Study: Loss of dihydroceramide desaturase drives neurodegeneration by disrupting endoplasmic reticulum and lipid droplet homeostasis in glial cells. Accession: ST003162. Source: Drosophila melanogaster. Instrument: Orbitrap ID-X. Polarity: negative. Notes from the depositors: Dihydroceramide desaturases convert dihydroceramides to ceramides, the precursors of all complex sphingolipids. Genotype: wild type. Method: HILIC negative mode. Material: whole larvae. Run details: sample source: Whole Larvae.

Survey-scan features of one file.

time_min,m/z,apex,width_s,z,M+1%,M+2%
5.59,102.056,5.6e4,3,-,-,-
5.59,116.072,4.6e4,3,-,-,-
5.59,141.021,3.0e4,9,-,-,-
5.59,309.109,2.2e4,7,-,-,-
5.60,267.073,7.6e4,6,1,10,-
5.60,116.035,2.7e4,49,-,-,-
5.60,144.067,2.2e4,9,-,-,-
5.61,694.125,1.7e4,2,-,-,-
5.62,91.030,3.8e4,2,-,-,-
5.62,257.078,1.3e4,6,-,-,-
5.63,171.006,1.7e4,6,-,-,-
5.63,97.041,4.5e4,4,-,-,-
5.63,547.171,1.8e4,2,1,15,-
5.64,293.099,6.5e4,8,-,-,-
5.64,134.048,2.7e4,4,-,-,-
5.64,275.089,2.6e4,8,-,-,-
5.67,87.009,7.7e4,2,-,-,-
5.68,125.024,4.3e4,11,-,-,-
5.68,85.030,3.5e4,3,-,-,-
5.68,203.067,1.9e4,10,-,-,-
5.68,83.014,1.5e4,10,-,-,-
5.68,96.970,1.5e4,9,-,-,-
5.69,168.028,5.7e4,5,-,-,-
5.69,131.046,2.7e4,8,-,-,-
5.70,131.035,1.3e5,12,1,6,-
5.70,653.142,2.1e4,11,-,-,-
5.70,352.064,1.6e4,12,-,-,-
5.71,315.081,4.8e4,11,1,17,-
5.71,95.014,3.0e4,9,-,-,-
5.71,613.160,1.7e4,3,-,-,-
5.71,231.062,1.5e4,12,-,-,-
5.72,85.030,3.6e4,7,-,-,-
5.73,99.009,1.4e5,4,-,-,-
5.73,173.489,2.2e4,7,-,-,-
5.74,148.050,7.5e4,11,-,-,-
5.74,76.970,7.4e4,18,-,-,-
5.74,367.106,2.5e4,8,-,-,-
5.74,149.045,1.4e4,5,-,-,-
5.74,146.044,1.5e5,2,-,-,-
5.74,147.043,3.6e4,10,-,-,-
5.74,153.036,1.6e4,4,-,-,-
5.75,114.936,3.0e4,17,-,-,-
5.76,91.022,8.9e4,9,-,-,-
5.76,74.033,1.4e4,10,-,-,-
5.77,347.059,1.8e4,7,-,-,-
5.77,614.161,1.3e4,4,-,-,-
5.77,308.072,1.0e5,8,1,12,-
5.77,613.163,5.6e4,7,1,24,-
5.78,152.534,1.5e5,9,2,11,-
5.78,117.022,6.2e4,6,1,10,8
5.78,664.120,5.5e4,8,-,-,-
5.79,167.021,1.2e5,2,-,-,-
5.79,175.025,3.0e4,2,-,-,-
5.79,195.051,1.3e4,4,-,-,-
5.80,74.025,2.9e4,15,-,-,-
5.80,168.028,6.1e4,8,1,5,-
5.80,146.041,2.5e4,4,-,-,-
5.80,261.073,2.5e4,8,-,-,-
5.80,665.123,1.5e4,6,1,28,-
5.80,323.028,1.5e4,3,-,-,-
5.81,146.050,4.8e4,8,-,-,-
5.81,87.009,4.1e4,7,-,-,-
5.81,116.072,3.9e4,23,-,-,-
5.81,328.058,3.0e4,11,-,-,-
5.81,272.089,2.8e4,10,-,-,-
5.81,146.051,2.0e4,4,-,-,-
5.82,154.062,9.5e4,1,-,-,-
5.82,331.555,1.4e4,7,-,-,-
5.84,130.051,1.1e5,4,-,-,-
5.84,189.088,5.3e4,8,-,-,-
5.84,91.030,3.0e4,8,-,-,-
5.84,156.030,1.4e4,8,-,-,-
5.84,115.004,1.3e4,9,-,-,-
5.85,93.046,5.0e4,2,-,-,-
5.87,89.044,1.5e5,5,1,13,-
5.87,136.052,2.0e4,3,-,-,-
5.87,243.099,1.8e4,9,-,-,-
5.87,94.982,1.6e4,8,-,-,-
5.87,117.024,1.2e4,13,-,-,-
5.88,73.030,1.2e5,3,-,-,-
5.88,112.040,6.3e4,5,-,-,-
5.88,117.022,2.5e4,5,-,-,-
5.88,93.009,1.6e5,2,-,-,-
5.88,110.072,1.1e5,2,-,-,-
5.88,215.033,7.7e4,2,-,-,-
5.88,167.021,6.8e4,2,-,-,-
5.88,175.025,2.9e4,3,-,-,-
5.88,217.030,2.0e4,2,-,-,-
5.88,328.059,1.4e4,2,-,-,-
5.88,323.097,1.3e4,6,-,-,-
5.89,89.044,1.5e5,2,1,13,-
5.90,358.032,2.3e4,6,1,12,-
5.90,173.489,1.7e4,6,-,-,-
5.91,102.056,9.8e4,7,-,-,-
5.91,358.033,2.2e4,6,1,12,-
5.91,155.059,5.6e4,4,-,-,-
5.91,402.006,2.3e4,7,-,-,-
5.91,308.073,1.6e4,6,-,-,-
5.91,174.045,1.3e4,5,-,-,-
5.92,402.004,1.8e4,5,-,-,-
5.92,367.052,1.5e4,5,-,-,-
5.93,110.072,1.6e5,4,-,-,-
5.93,521.120,3.8e4,3,-,-,-
5.93,91.030,3.2e4,3,-,-,-
5.93,307.080,3.0e4,6,-,-,-
5.93,94.049,1.4e4,11,-,-,-
5.94,108.057,1.8e4,10,-,-,-
5.95,118.041,3.4e4,12,-,-,-
5.95,521.121,3.7e4,6,1,18,-
5.96,346.056,2.5e4,3,-,-,-
5.97,137.036,7.6e4,10,-,-,-
5.97,176.044,6.4e4,10,-,-,-
5.97,136.052,4.9e4,10,1,9,-
5.97,365.051,2.8e4,7,-,-,-
5.97,411.164,2.7e4,2,1,19,-
5.97,331.113,2.3e4,6,1,16,-
5.97,247.094,1.6e4,6,-,-,-
5.97,318.095,1.2e4,6,-,-,-
5.98,256.096,1.6e4,6,1,16,-
5.99,76.970,5.7e4,8,-,-,-
6.00,110.072,1.2e5,5,-,-,-
6.00,346.055,7.6e4,3,-,-,-
6.00,411.166,1.9e4,5,-,-,-
6.00,154.947,1.2e4,8,-,-,-
6.00,91.022,9.4e4,6,-,-,-
6.00,167.021,5.3e4,3,-,-,-
6.00,91.030,3.3e4,6,-,-,-
6.00,133.034,2.1e4,7,1,18,-
6.00,354.228,1.3e4,2,-,-,-
6.02,89.044,3.9e4,5,-,-,-
6.03,99.020,5.9e4,9,-,-,-
6.03,90.010,2.8e4,33,-,-,-
6.03,173.010,1.5e4,2,-,-,-
6.04,91.022,9.3e4,2,-,-,-
6.04,112.052,5.8e4,6,-,-,-
6.04,78.959,5.5e4,2,-,-,-
6.04,83.025,4.4e4,7,-,-,-
6.04,129.019,4.2e4,2,-,-,-
6.04,154.066,2.6e4,2,-,-,-
6.04,365.051,1.9e4,3,-,-,-
6.04,966.947,1.2e4,4,-,-,-
6.05,101.024,4.4e4,3,-,-,-
6.05,326.075,1.4e4,4,-,-,-
6.05,123.902,4.3e4,3,-,-,-
6.05,817.173,2.5e4,4,-,-,-
6.05,74.025,2.3e4,6,-,-,-
6.06,96.970,3.0e4,6,-,-,-
6.07,196.062,1.4e5,3,-,-,-
6.08,817.176,2.0e4,5,1,36,12
6.08,326.076,1.4e4,4,-,-,-
6.08,664.104,1.4e4,3,-,-,-
6.09,114.056,1.6e5,2,-,-,-
6.09,160.061,1.8e4,8,-,-,-
6.09,794.159,1.8e4,6,-,-,-
6.09,835.123,2.7e4,7,1,28,-
6.10,180.067,1.1e5,2,-,-,-
6.10,167.021,6.3e4,2,-,-,-
6.10,663.105,5.7e4,6,-,-,-
6.10,540.057,4.8e4,7,1,24,-
6.10,132.868,1.3e4,2,-,-,-
6.10,478.092,1.2e4,8,-,-,-
6.11,540.053,2.5e4,9,1,47,-
6.12,368.074,1.3e4,9,-,-,-
6.13,114.020,5.9e4,8,-,-,-
6.13,135.045,4.1e4,25,-,-,-
6.13,167.044,3.2e4,10,-,-,-
6.13,152.996,2.9e4,10,-,-,-
6.13,368.076,1.7e4,2,-,-,-
6.13,339.057,1.6e4,7,-,-,-
6.14,808.174,1.0e5,5,1,32,8
6.14,834.120,1.0e5,6,-,-,-
6.14,109.041,1.9e4,11,-,-,-
6.15,113.036,1.9e5,4,-,-,-
6.16,215.115,1.3e5,9,-,-,-
6.16,171.002,4.1e4,9,-,-,-
6.16,344.024,2.4e4,6,-,-,-
6.16,101.072,2.4e4,7,-,-,-
6.16,130.023,7.8e4,4,-,-,-
6.16,171.013,1.5e4,3,-,-,-
6.16,129.016,1.5e4,3,-,-,-
6.17,146.059,4.7e4,9,-,-,-
6.17,74.025,2.9e4,5,-,-,-
6.19,103.040,1.8e5,4,-,-,-
6.19,662.105,1.0e5,3,1,27,-
6.19,306.077,3.6e4,5,-,-,-
6.19,171.011,3.2e4,6,-,-,-
6.19,141.021,2.8e4,7,-,-,-
6.19,810.143,2.2e4,7,1,46,-
6.19,317.075,2.0e4,6,-,-,-
6.19,357.103,1.8e4,11,-,-,-
6.19,346.055,1.6e4,11,-,-,-
6.19,495.044,1.5e4,6,-,-,-
6.19,313.112,1.3e4,8,-,-,-
6.19,216.118,1.2e4,9,-,-,-
6.19,319.043,1.0e5,4,1,13,-
6.19,488.183,7.3e4,5,1,27,-
6.19,357.104,2.6e4,7,-,-,-
6.19,685.140,1.4e4,4,-,-,-
6.20,85.030,1.2e5,5,-,-,-
6.20,302.057,4.4e4,4,-,-,-
6.21,855.243,4.4e4,3,1,39,-
6.21,96.009,1.5e4,10,-,-,-
6.22,103.040,2.0e5,4,1,5,-
6.22,473.163,9.2e4,6,1,14,-
6.22,829.298,2.3e4,5,-,-,-
6.22,524.174,2.0e4,1,-,-,-
6.22,502.110,1.9e4,6,-,-,-
6.23,76.970,5.7e4,3,-,-,-
6.24,488.182,7.8e4,4,-,-,-
6.24,304.056,2.2e4,7,-,-,-
6.24,665.148,2.0e4,3,1,23,-
6.25,103.040,1.9e5,4,-,-,-
6.25,323.028,1.6e5,8,1,9,-
6.25,683.228,1.4e5,8,1,27,8
6.25,328.128,1.1e5,7,-,-,-
6.25,180.067,1.1e5,7,1,12,-
6.25,384.115,9.6e4,4,1,17,-
6.25,130.087,8.7e4,13,-,-,-
6.25,672.215,8.3e4,4,1,27,7
6.25,670.247,6.4e4,6,1,23,-
6.25,167.021,6.1e4,6,-,-,-
6.25,99.020,5.6e4,2,-,-,-
6.25,302.056,5.4e4,10,-,-,-
6.25,354.072,5.3e4,4,-,-,-
6.25,147.035,5.1e4,6,-,-,-
6.25,83.025,4.6e4,15,-,-,-
6.25,696.192,4.6e4,5,1,24,-
6.25,173.488,4.3e4,9,-,-,-
6.25,496.180,3.5e4,9,-,-,-
6.25,662.104,3.4e4,2,-,-,-
6.25,487.132,3.4e4,6,-,-,-
6.25,95.980,3.3e4,18,-,-,-
6.25,377.086,2.6e4,3,-,-,-
6.25,147.037,2.6e4,3,-,-,-
6.25,330.096,1.9e4,4,-,-,-
6.25,116.025,1.9e4,6,-,-,-
6.25,202.085,1.7e4,7,-,-,-
6.25,187.109,1.6e4,3,-,-,-
6.25,671.246,1.5e4,3,-,-,-
6.25,656.231,1.5e4,6,-,-,-
6.25,387.114,1.4e4,6,-,-,-
6.25,511.193,1.3e4,3,-,-,-
6.25,89.024,1.4e5,5,-,-,-
6.25,377.085,2.2e4,5,-,-,-
6.25,853.314,2.1e4,5,1,61,-
6.25,314.112,1.8e4,5,-,-,-
6.26,147.026,1.5e5,9,-,-,-
6.26,91.022,9.8e4,10,-,-,-
6.26,401.130,7.6e4,4,1,26,-
6.27,401.129,9.2e4,8,-,-,-
6.27,300.049,4.6e4,8,-,-,-
6.27,584.196,3.7e4,4,1,24,-
6.27,173.489,3.0e4,9,-,-,-
6.27,662.104,2.7e4,3,-,-,-
6.27,169.012,1.5e4,10,-,-,-
6.28,130.087,9.2e4,2,-,-,-
6.28,866.295,4.2e4,6,1,30,-
6.28,227.115,4.0e4,8,1,12,-
6.28,341.120,2.9e4,6,-,-,-
6.28,855.282,2.0e4,5,-,-,-
6.28,202.072,1.8e4,2,-,-,-
6.28,168.991,1.7e4,8,-,-,-
6.28,525.180,1.5e4,7,-,-,-
6.28,329.131,1.3e4,6,-,-,-
6.28,122.985,5.0e4,4,-,-,-
6.28,228.064,1.3e4,5,-,-,-
6.28,679.247,1.2e4,7,-,-,-
6.29,74.025,1.1e5,2,-,-,-
6.29,225.065,4.5e4,8,-,-,-
6.29,567.182,2.1e4,6,-,-,-
6.29,129.016,1.4e4,3,-,-,-
6.30,168.043,1.2e5,8,1,6,-
6.30,384.114,6.2e4,8,-,-,-
6.30,242.080,6.0e4,9,-,-,-
6.30,707.244,4.2e4,5,1,33,-
6.30,584.198,3.1e4,4,1,29,-
6.30,193.035,1.2e4,10,-,-,-
6.31,202.079,1.3e5,13,-,-,-
6.31,280.036,1.2e5,5,1,6,-
6.31,99.020,7.0e4,5,-,-,-
6.31,524.176,6.9e4,5,-,-,-
6.31,707.241,3.7e4,6,1,37,-
6.31,152.012,1.8e4,8,-,-,-
6.31,337.128,1.6e4,7,-,-,-
6.31,363.090,1.5e4,11,-,-,-
6.31,548.194,1.3e4,4,-,-,-
6.31,102.056,6.4e4,10,-,-,-
6.31,95.962,3.9e4,8,-,-,-
6.31,341.121,3.2e4,5,-,-,-
6.32,121.029,1.6e4,14,-,-,-
6.33,524.177,4.2e4,3,-,-,-
6.33,116.072,3.9e4,19,-,-,-
6.33,141.021,2.9e4,1,-,-,-
6.33,287.102,2.4e4,6,-,-,-
6.34,91.022,1.1e5,6,-,-,-
6.34,112.052,5.9e4,25,-,-,-
6.34,76.970,5.7e4,7,-,-,-
6.35,99.020,6.9e4,2,-,-,-
6.35,117.019,5.9e4,5,1,7,-
6.35,103.040,5.5e4,5,-,-,-
6.35,91.030,3.5e4,21,-,-,-
6.36,446.152,2.7e4,7,1,22,-
6.36,133.014,2.3e4,8,-,-,-
6.36,496.180,1.8e4,4,-,-,-
6.37,114.056,1.4e5,2,-,-,-
6.37,513.125,2.5e4,5,-,-,-
6.37,203.067,1.6e4,4,-,-,-
6.37,321.130,1.5e4,4,1,20,-
6.37,159.031,1.2e4,12,-,-,-
6.38,229.012,2.0e5,6,1,4,2
6.38,83.025,4.9e4,10,-,-,-
6.38,211.001,2.1e4,13,-,-,-
6.38,260.125,1.8e4,5,-,-,-
6.38,662.105,1.3e4,5,-,-,-
6.38,89.024,1.5e5,7,-,-,-
6.38,141.021,3.3e4,10,-,-,-
6.38,260.059,2.7e4,4,-,-,-
6.38,163.025,2.4e4,6,-,-,-
6.38,179.056,2.1e4,9,-,-,-
6.38,157.052,1.5e4,14,-,-,-
6.38,122.907,1.3e4,6,-,-,-
6.38,571.129,1.2e4,5,-,-,-
6.40,113.036,3.5e4,4,-,-,-
6.40,622.153,1.3e4,2,-,-,-
6.41,161.045,1.1e5,6,-,-,-
6.41,167.021,1.0e5,2,-,-,-
6.41,91.030,2.9e4,2,1,9,-
6.41,116.035,1.8e4,12,-,-,-
6.42,89.024,1.3e5,4,-,-,-
6.42,99.020,5.5e4,6,-,-,-
6.42,202.012,3.2e4,4,-,-,-
6.43,145.014,1.5e5,6,-,-,-
6.43,98.974,2.9e4,2,-,-,-
6.43,243.039,2.6e4,5,-,-,-
6.43,540.056,1.6e4,6,-,-,-
6.44,537.064,8.9e4,8,-,-,-
6.44,268.984,2.6e4,8,-,-,-
6.44,259.023,2.1e4,8,-,-,-
6.44,378.012,1.3e4,5,-,-,-
6.44,326.988,1.3e4,5,-,-,-
6.45,89.024,1.1e5,4,-,-,-
6.45,507.979,2.6e4,1,-,-,-
6.45,274.105,2.2e4,7,-,-,-
6.45,135.045,1.9e4,4,-,-,-
6.45,475.989,1.8e4,4,-,-,-
6.46,167.021,5.4e4,1,-,-,-
6.46,475.991,1.4e4,7,-,-,-
6.46,556.164,1.2e4,4,-,-,-
6.47,214.042,1.2e4,3,-,-,-
6.48,214.054,1.3e4,9,-,-,-
6.49,96.967,3.2e4,4,-,-,-
6.49,91.030,2.3e4,2,-,-,-
6.49,294.083,2.0e4,9,-,-,-
6.50,216.928,2.1e4,13,-,-,-
6.50,314.905,1.6e4,13,-,-,-
6.50,97.974,1.3e4,11,-,-,-
6.51,180.067,6.6e4,2,-,-,-
6.51,167.021,5.7e4,2,-,-,-
6.51,198.918,1.4e4,13,-,-,-
6.51,507.980,1.3e5,7,1,8,4
6.51,196.951,4.6e4,8,-,-,-
6.51,410.002,2.9e4,5,-,-,-
6.51,152.996,2.0e4,7,-,-,-
6.51,356.015,1.6e4,6,-,-,-
6.51,573.968,1.4e4,6,-,-,-
6.51,556.166,1.2e4,9,1,30,-
6.51,625.061,1.2e4,6,-,-,-
6.52,605.958,7.8e4,7,-,-,-
6.52,98.974,6.5e4,10,-,-,-
6.52,174.947,3.6e4,10,-,-,-
6.52,821.015,1.4e4,6,-,-,-
6.53,488.879,2.1e4,7,-,-,-
6.53,178.940,1.3e4,9,-,-,-
6.54,635.042,1.6e4,10,-,-,-
6.55,390.900,8.8e4,7,-,-,-
6.55,703.935,4.1e4,6,1,8,-
6.55,289.037,2.7e4,8,1,12,-
6.55,194.942,2.4e4,5,-,-,-
6.55,214.044,2.1e4,5,-,-,-
6.55,723.038,1.7e4,7,-,-,-
6.56,128.035,1.2e5,5,-,-,-
6.56,382.550,4.0e4,7,2,29,-
6.56,410.003,2.0e4,4,-,-,-
6.56,412.882,1.9e4,11,-,-,-
6.56,233.078,1.4e4,8,-,-,-
6.58,607.078,2.0e4,2,-,-,-
6.59,133.011,8.6e4,5,-,-,-
6.59,133.010,3.0e4,3,-,-,-
6.59,703.936,1.9e4,2,-,-,-
6.60,71.014,3.6e4,3,-,-,-
6.60,398.026,1.8e4,6,-,-,-
6.60,118.952,1.6e4,17,-,-,-
6.61,383.052,1.5e4,6,-,-,-
6.61,96.971,8.6e4,2,-,-,-
6.61,96.972,4.6e4,3,-,-,-
6.61,766.111,3.0e4,8,1,32,-
6.63,300.049,6.0e4,8,1,7,-
6.64,274.026,1.6e5,9,1,10,31
6.64,230.991,4.8e4,11,-,-,-
6.64,704.054,1.7e4,7,-,-,-
